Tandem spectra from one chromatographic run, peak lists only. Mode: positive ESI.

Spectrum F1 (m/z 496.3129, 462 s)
```
89.060:81.35
158.104:91.22
177.108:24.18
187.044:82.45
195.064:80.21
221.131:96.71
233.012:53.84
238.234:70.34
262.120:59.37
283.261:63.76
289.167:37.36
297.057:60.46
349.275:71.43
350.428:19.78
387.852:70.34
419.222:100.00
493.367:74.73
493.808:96.71
```

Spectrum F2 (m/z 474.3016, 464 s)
```
80.947:35.41
85.100:91.18
133.089:62.49
180.979:37.49
185.896:58.86
197.994:30.20
219.116:35.94
277.208:15.62
302.146:35.94
313.201:31.78
313.311:26.57
334.194:36.98
339.223:44.78
351.206:100.00
393.813:41.14
464.337:65.63
471.360:8.33
472.163:35.41
```

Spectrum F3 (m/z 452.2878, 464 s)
```
155.182:15.92
212.094:62.89
221.147:76.57
255.238:71.23
329.192:75.77
330.187:73.52
352.196:75.02
385.767:52.29
399.859:13.65
441.301:100.00
449.295:68.98
450.306:44.73
```

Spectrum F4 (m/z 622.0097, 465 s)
```
95.087:79.03
162.960:50.25
195.060:43.42
248.919:54.64
290.933:40.97
323.865:46.33
340.843:33.16
346.838:38.54
351.948:35.13
457.981:36.58
472.705:34.64
473.168:37.57
475.995:41.48
540.012:100.00
542.007:38.06
558.026:63.42
618.458:41.96
619.454:67.81
```

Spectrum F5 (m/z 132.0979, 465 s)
```
86.096:43.95
113.964:14.99
132.102:100.00
```

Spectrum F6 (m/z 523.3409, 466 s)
```
113.130:62.31
267.118:100.00
278.219:51.55
284.021:50.00
310.979:41.54
338.074:54.60
341.063:46.92
393.287:39.99
394.306:72.32
441.327:60.01
486.744:66.17
492.848:53.10
507.444:52.30
508.382:58.46
511.012:63.86
520.428:55.41
520.472:43.07
521.356:100.00
```

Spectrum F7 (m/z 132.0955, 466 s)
```
86.098:37.64
86.111:55.92
87.101:49.47
115.963:48.40
116.967:42.48
119.951:50.55
120.023:100.00
```

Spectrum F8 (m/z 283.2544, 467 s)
```
125.091:41.19
137.130:41.19
141.158:25.73
149.131:49.27
151.051:25.73
168.147:76.46
177.161:55.13
239.149:72.07
240.273:13.96
247.308:61.77
258.890:67.63
265.254:100.00
267.173:24.27
```

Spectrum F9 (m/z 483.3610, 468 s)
```
125.095:20.51
147.116:28.10
189.095:29.79
205.984:18.54
227.124:21.07
256.211:20.51
257.143:20.51
261.184:25.29
278.064:25.29
283.106:19.38
349.224:14.61
356.100:18.82
411.303:13.77
423.383:26.68
424.986:8.99
480.369:12.93
481.358:100.00
```

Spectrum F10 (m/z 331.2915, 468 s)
```
88.934:18.82
107.058:64.36
165.097:90.11
205.160:49.51
253.285:52.47
313.289:100.00
314.287:48.50
```

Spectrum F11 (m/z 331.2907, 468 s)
```
131.091:100.00
190.897:31.79
313.297:39.55
```

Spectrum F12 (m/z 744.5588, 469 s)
```
97.075:39.61
162.085:50.95
177.111:100.00
184.887:35.84
239.096:48.42
259.170:38.99
377.944:59.12
429.218:52.82
435.306:41.50
463.694:77.99
477.979:37.11
503.313:37.11
551.087:41.50
568.858:38.99
573.616:39.61
657.384:40.88
674.415:43.41
718.443:52.82
```

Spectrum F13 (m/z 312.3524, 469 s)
```
184.892:54.24
241.233:36.61
257.261:67.32
262.835:53.59
275.934:38.54
279.040:18.95
310.309:100.00
```

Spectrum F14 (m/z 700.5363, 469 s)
```
89.061:33.61
131.069:43.68
133.085:100.00
178.112:36.54
180.155:47.04
226.002:31.51
263.127:31.09
327.204:44.95
420.214:23.94
459.305:48.72
499.268:24.36
580.753:25.20
600.413:41.99
634.218:26.04
663.021:31.93
693.150:73.52
698.475:26.46
698.755:30.67
```

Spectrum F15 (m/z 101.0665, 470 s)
```
92.512:50.00
101.070:100.00
```

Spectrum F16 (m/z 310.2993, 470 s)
```
117.095:78.05
136.851:15.79
161.095:65.79
195.175:67.52
210.115:59.64
225.997:76.32
235.104:15.79
267.221:75.43
271.273:71.92
275.208:65.79
293.286:100.00
294.914:56.13
```

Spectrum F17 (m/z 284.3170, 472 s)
```
115.075:78.29
154.045:100.00
241.100:26.09
```

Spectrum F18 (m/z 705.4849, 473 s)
```
115.073:31.39
303.089:21.18
403.252:29.80
419.218:23.92
420.353:29.01
463.338:35.30
481.375:29.41
499.310:38.03
566.882:25.89
581.355:22.35
590.976:27.45
656.368:21.57
663.041:27.45
666.733:26.67
669.883:27.84
685.488:22.35
702.471:38.03
703.497:100.00
```

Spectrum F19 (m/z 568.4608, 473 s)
```
133.085:71.06
141.052:15.77
177.110:30.24
195.080:15.98
226.264:16.85
239.150:21.38
310.312:22.45
313.164:15.33
327.206:100.00
425.289:20.73
427.295:14.68
527.980:27.86
528.119:20.51
530.719:15.33
536.988:15.98
551.456:64.81
552.451:18.36
566.426:30.66
```

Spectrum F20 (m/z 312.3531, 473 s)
```
208.209:86.91
211.083:100.00
226.953:69.15
293.838:54.21
310.345:87.83
```

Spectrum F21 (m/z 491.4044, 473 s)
```
271.073:95.86
300.102:73.17
340.183:64.92
348.886:56.67
364.825:94.80
385.253:68.01
398.827:100.00
471.377:46.38
489.341:36.08
```

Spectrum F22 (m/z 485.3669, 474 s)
```
188.113:68.77
227.182:73.73
300.883:82.47
301.195:29.99
304.742:59.98
342.768:90.02
360.850:96.22
382.818:88.73
399.801:48.76
424.207:23.75
424.307:86.25
449.021:76.27
465.251:72.49
467.422:71.25
482.363:48.76
483.287:29.99
483.355:100.00
483.382:82.47
```

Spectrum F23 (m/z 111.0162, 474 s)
```
86.939:100.00
```

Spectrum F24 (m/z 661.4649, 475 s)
```
119.090:53.50
171.103:41.16
180.068:27.56
241.147:42.79
297.030:25.92
319.265:33.73
325.033:45.26
325.190:28.39
383.807:37.87
442.765:27.56
447.276:28.80
459.192:29.63
506.359:26.75
546.017:30.04
606.412:35.80
614.809:46.50
641.514:25.92
659.480:100.00
```

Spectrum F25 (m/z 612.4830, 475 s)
```
87.080:79.13
102.071:67.91
107.071:89.59
167.081:67.91
215.111:60.46
272.277:57.50
279.238:47.03
313.164:40.29
345.234:50.76
409.314:61.22
412.302:67.91
438.253:33.58
439.366:53.75
467.302:53.75
486.391:32.85
540.286:58.95
543.126:38.05
595.493:100.00
```

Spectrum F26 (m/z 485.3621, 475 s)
```
112.117:27.94
191.103:36.62
281.279:27.18
287.030:35.11
289.106:20.76
313.281:22.64
337.217:6.79
345.234:33.97
416.949:6.79
421.825:29.07
425.896:32.46
435.377:6.79
465.334:21.52
466.377:34.35
480.096:12.45
480.758:12.83
483.371:100.00
```

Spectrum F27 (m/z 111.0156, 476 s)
```
88.003:85.59
100.034:100.00
```

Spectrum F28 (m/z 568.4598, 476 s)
```
98.933:88.53
173.096:74.27
177.109:95.21
183.111:69.54
270.996:56.19
306.895:53.34
317.211:65.72
400.811:67.60
467.366:59.04
522.821:76.15
533.306:55.22
539.500:57.13
547.128:61.89
551.393:56.19
551.445:100.00
551.525:58.10
552.456:62.86
565.409:65.72
```

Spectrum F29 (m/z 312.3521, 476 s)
```
166.096:97.84
272.992:45.72
291.009:100.00
292.927:78.71
310.839:96.80
```

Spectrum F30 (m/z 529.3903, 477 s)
```
177.099:47.35
184.888:100.00
192.099:54.61
195.099:39.49
199.085:61.20
227.200:48.68
311.286:36.18
315.100:47.35
342.774:40.13
354.286:53.93
368.989:26.97
384.961:32.89
411.337:44.74
468.737:34.21
499.362:38.16
509.362:34.87
513.950:43.42
527.387:19.74
```

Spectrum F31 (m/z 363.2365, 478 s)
```
136.020:34.11
150.028:23.31
158.964:63.17
165.963:6.08
251.124:100.00
269.129:22.29
294.051:9.12
349.322:17.57
361.343:18.58
```

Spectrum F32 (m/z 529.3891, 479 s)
```
133.102:100.00
203.186:63.81
284.811:35.45
287.174:33.88
321.236:87.47
352.814:43.34
360.231:74.82
371.291:58.30
382.824:46.49
392.337:22.05
426.949:21.27
435.370:36.23
457.353:49.64
493.208:63.01
511.126:28.35
526.374:93.77
527.345:49.64
527.398:61.45
```

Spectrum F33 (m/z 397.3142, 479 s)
```
91.918:16.36
208.159:61.80
226.985:75.42
233.047:50.90
273.766:69.07
290.861:53.64
296.295:100.00
319.380:16.36
321.278:95.44
341.153:61.80
353.338:20.90
353.854:46.36
360.207:90.02
368.197:77.27
379.326:81.82
395.308:98.16
```

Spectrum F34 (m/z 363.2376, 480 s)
```
182.892:52.49
195.122:58.42
227.098:17.82
319.257:65.35
321.953:100.00
```

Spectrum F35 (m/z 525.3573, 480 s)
```
127.145:100.00
168.102:98.99
268.289:77.40
316.187:17.65
385.188:48.99
522.396:43.12
```

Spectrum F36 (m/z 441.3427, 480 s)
```
111.082:100.00
162.908:37.99
236.911:13.95
358.261:13.95
393.213:35.66
394.056:58.88
409.330:40.29
420.854:34.09
421.302:48.05
423.008:29.44
436.666:21.69
439.332:57.35
```

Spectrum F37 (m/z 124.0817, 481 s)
```
97.069:100.00
```

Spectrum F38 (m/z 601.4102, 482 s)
```
158.007:7.97
226.791:7.97
286.277:28.31
300.159:37.17
302.185:46.01
309.277:27.00
344.812:31.86
368.853:43.82
447.332:5.31
451.824:23.90
463.361:24.34
540.417:33.62
564.655:26.56
565.509:15.93
582.389:30.53
598.432:16.81
598.483:30.53
599.453:100.00
```

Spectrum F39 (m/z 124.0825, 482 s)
```
82.018:3.85
107.063:5.90
124.086:100.00
```

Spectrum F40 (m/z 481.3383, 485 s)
```
169.050:76.71
184.913:66.02
237.068:32.03
246.992:17.48
328.229:80.57
357.242:90.32
396.734:79.59
396.934:66.02
434.795:80.57
441.271:100.00
450.372:17.48
460.297:69.92
479.334:33.98
479.359:54.35
```

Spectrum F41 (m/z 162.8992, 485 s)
```
95.047:100.00
136.113:80.97
```

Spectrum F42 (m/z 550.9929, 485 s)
```
115.963:24.76
186.077:33.33
195.085:27.29
202.909:24.76
246.919:15.23
247.930:30.79
293.165:23.49
407.316:19.36
451.955:6.67
505.278:12.38
506.850:10.79
524.515:6.67
528.003:100.00
529.830:13.65
537.005:7.30
539.502:17.77
543.449:9.52
548.486:19.36
```

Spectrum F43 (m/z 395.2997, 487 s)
```
205.208:50.35
297.240:56.96
301.296:58.96
339.832:12.59
347.793:40.42
353.287:42.39
359.251:43.72
369.113:59.61
391.955:35.11
393.285:44.37
393.312:100.00
```

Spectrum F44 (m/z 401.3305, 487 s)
```
113.127:66.68
143.014:81.50
151.091:92.62
161.134:62.03
162.908:61.12
165.086:60.21
168.030:22.23
207.104:100.00
255.931:62.99
260.948:62.03
305.092:48.15
342.293:74.11
377.149:70.37
381.351:82.45
383.323:42.62
399.266:46.31
399.378:20.37
```

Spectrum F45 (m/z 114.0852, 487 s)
```
97.077:100.00
```

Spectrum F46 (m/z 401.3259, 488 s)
```
154.008:53.68
161.127:48.15
173.135:72.22
176.116:37.65
208.093:62.98
227.123:64.18
270.243:86.42
301.248:44.44
313.161:51.85
328.077:58.02
355.212:47.52
355.240:57.39
355.823:35.80
366.314:48.77
370.264:54.31
383.333:40.73
399.196:59.27
399.252:100.00
```

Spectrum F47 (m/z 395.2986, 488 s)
```
165.130:53.59
339.153:46.45
353.286:48.24
361.214:41.10
362.089:36.61
370.843:50.90
393.296:100.00
393.330:75.92
```

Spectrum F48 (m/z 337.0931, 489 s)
```
162.047:88.35
167.840:17.48
201.864:75.73
276.021:17.48
292.186:96.15
300.915:51.47
308.871:100.00
335.210:48.53
```

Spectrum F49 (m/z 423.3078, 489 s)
```
167.038:41.67
191.178:100.00
222.912:61.35
278.959:67.43
283.094:51.49
313.130:65.14
350.884:64.38
376.831:65.90
382.470:38.65
396.222:65.90
400.239:40.90
421.216:41.67
421.329:15.90
```

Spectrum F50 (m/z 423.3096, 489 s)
```
124.037:48.24
143.009:41.28
173.010:48.24
182.892:42.42
191.020:56.39
207.013:46.52
217.200:34.89
227.007:41.85
244.837:45.33
284.116:45.33
301.008:35.46
307.149:36.04
377.221:100.00
377.268:52.33
379.216:55.81
398.230:55.81
400.233:80.22
421.354:40.70
```

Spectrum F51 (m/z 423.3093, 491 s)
```
173.009:66.68
183.029:34.31
197.059:67.65
202.993:97.08
225.090:75.50
231.075:77.41
245.200:76.48
284.830:71.58
286.819:55.87
313.168:62.75
359.998:81.38
365.099:56.84
371.058:42.15
391.323:57.85
395.231:62.75
398.234:71.58
421.241:79.43
421.291:100.00
```

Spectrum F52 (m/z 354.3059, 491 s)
```
79.016:5.41
117.963:25.63
128.980:25.63
149.132:18.80
229.061:19.65
250.974:4.84
289.983:19.95
290.865:21.66
331.302:100.00
337.314:19.09
338.870:25.63
350.866:19.95
```

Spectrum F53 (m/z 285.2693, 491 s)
```
199.142:89.87
202.128:100.00
233.898:56.86
243.881:33.94
258.901:56.86
261.883:85.35
262.893:67.89
```

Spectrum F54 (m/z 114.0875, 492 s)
```
114.060:14.14
114.091:100.00
114.127:18.79
```

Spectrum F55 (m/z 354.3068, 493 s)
```
117.072:41.67
127.155:57.67
147.084:53.84
203.231:14.75
218.930:46.79
237.121:51.29
247.238:42.30
283.249:30.76
331.300:71.13
332.303:100.00
338.339:46.79
349.308:74.97
349.848:91.01
350.326:47.42
```

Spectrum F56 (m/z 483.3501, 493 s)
```
206.886:17.14
217.121:17.40
229.008:14.29
244.073:12.73
248.234:19.75
254.935:15.84
282.778:12.73
304.871:16.10
315.115:13.77
318.853:22.59
347.855:14.03
352.805:18.44
362.304:15.32
422.792:26.24
451.254:20.26
466.352:21.57
481.278:15.59
481.358:100.00
```

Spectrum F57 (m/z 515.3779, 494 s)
```
99.115:3.97
127.111:5.10
371.279:100.00
372.279:27.71
497.386:10.08
498.378:3.10
```

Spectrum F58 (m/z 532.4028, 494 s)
```
127.110:5.21
145.121:6.06
227.132:4.79
245.171:8.42
286.805:5.39
327.299:5.33
349.891:4.24
371.282:100.00
371.327:6.48
372.285:11.15
373.286:10.05
402.722:3.51
490.277:4.85
493.777:3.57
497.379:9.33
498.383:7.69
501.494:4.72
529.379:3.21
```

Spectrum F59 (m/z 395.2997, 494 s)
```
109.047:7.86
207.054:31.87
211.144:25.33
351.839:23.58
393.231:14.84
393.288:100.00
```

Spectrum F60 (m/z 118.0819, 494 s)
```
82.141:2.60
118.085:100.00
```

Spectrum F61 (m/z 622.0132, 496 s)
```
99.080:91.85
109.102:59.99
143.955:59.99
188.966:60.72
204.974:76.28
233.178:100.00
242.861:63.67
269.930:59.99
307.949:60.72
331.050:74.78
333.956:73.33
351.952:66.63
437.358:62.95
478.003:83.71
558.017:88.89
559.013:60.72
561.408:61.49
590.573:80.75
```

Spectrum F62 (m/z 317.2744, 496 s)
```
95.085:30.81
125.092:30.00
137.133:50.78
149.130:26.81
167.859:28.39
183.867:7.20
209.973:5.20
215.176:36.40
217.190:24.00
233.191:26.39
235.205:27.20
256.901:13.20
299.240:39.21
299.269:22.00
315.175:56.79
317.277:100.00
```

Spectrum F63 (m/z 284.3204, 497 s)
```
167.139:87.21
216.915:69.23
263.082:83.33
268.137:100.00
```

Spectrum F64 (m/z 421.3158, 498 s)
```
95.074:100.00
402.740:57.15
405.378:82.18
```

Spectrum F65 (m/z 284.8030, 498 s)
```
83.088:100.00
172.906:16.52
208.098:30.43
223.044:15.65
233.901:73.01
243.880:52.18
250.032:79.10
258.886:68.69
263.887:80.00
268.144:49.55
279.902:17.39
283.238:46.96
```

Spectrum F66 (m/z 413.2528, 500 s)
```
80.948:19.47
147.110:37.19
189.016:32.31
273.977:7.52
301.150:31.88
357.028:24.35
374.799:24.35
378.818:33.64
394.331:26.12
394.775:26.55
411.341:100.00
```

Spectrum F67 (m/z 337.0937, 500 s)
```
101.060:100.00
148.121:88.81
157.911:14.40
308.865:81.58
335.069:57.60
```

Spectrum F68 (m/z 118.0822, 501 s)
```
118.086:100.00
```

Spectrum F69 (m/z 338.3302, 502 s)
```
81.066:40.95
83.022:40.95
83.090:46.98
93.067:37.68
95.084:82.81
97.065:45.60
111.112:53.97
139.034:45.60
142.118:46.53
163.145:33.03
164.166:35.36
170.155:38.15
181.150:45.13
208.925:33.03
296.333:39.08
303.303:52.12
321.317:100.00
322.314:53.02
```

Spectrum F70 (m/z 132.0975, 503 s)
```
86.095:100.00
101.011:42.31
111.019:69.24
115.964:66.26
116.971:74.80
117.962:38.45
121.026:55.13
132.098:67.97
```

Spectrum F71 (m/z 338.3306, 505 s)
```
98.100:32.23
121.097:25.83
124.075:25.22
128.098:31.92
135.118:24.62
142.122:20.68
167.059:20.68
170.152:23.41
185.189:23.11
190.900:21.89
212.200:28.89
226.214:21.28
240.238:53.19
254.250:41.96
266.979:24.33
303.311:28.57
318.288:33.13
321.316:100.00
```

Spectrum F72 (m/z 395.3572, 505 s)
```
91.051:15.86
93.069:17.02
117.067:15.41
119.081:17.70
163.144:13.79
173.134:18.85
174.135:20.92
185.140:9.66
199.146:22.07
280.795:18.16
315.311:25.76
339.271:22.75
341.321:23.91
351.830:16.32
369.190:17.70
393.200:12.18
393.290:25.29
395.361:100.00
```

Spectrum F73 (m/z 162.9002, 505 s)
```
125.090:100.00
```

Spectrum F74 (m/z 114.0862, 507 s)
```
97.080:100.00
102.953:59.29
```

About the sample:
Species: Homo sapiens
Instrument: maXis
Extract: ethanol-water 1:1
Clinical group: healthy
Method: C18 reverse phase, ESI positive, maXis
Material: facial skin swab
Data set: Shiseido skin samples
Keywords: skin, beauty products
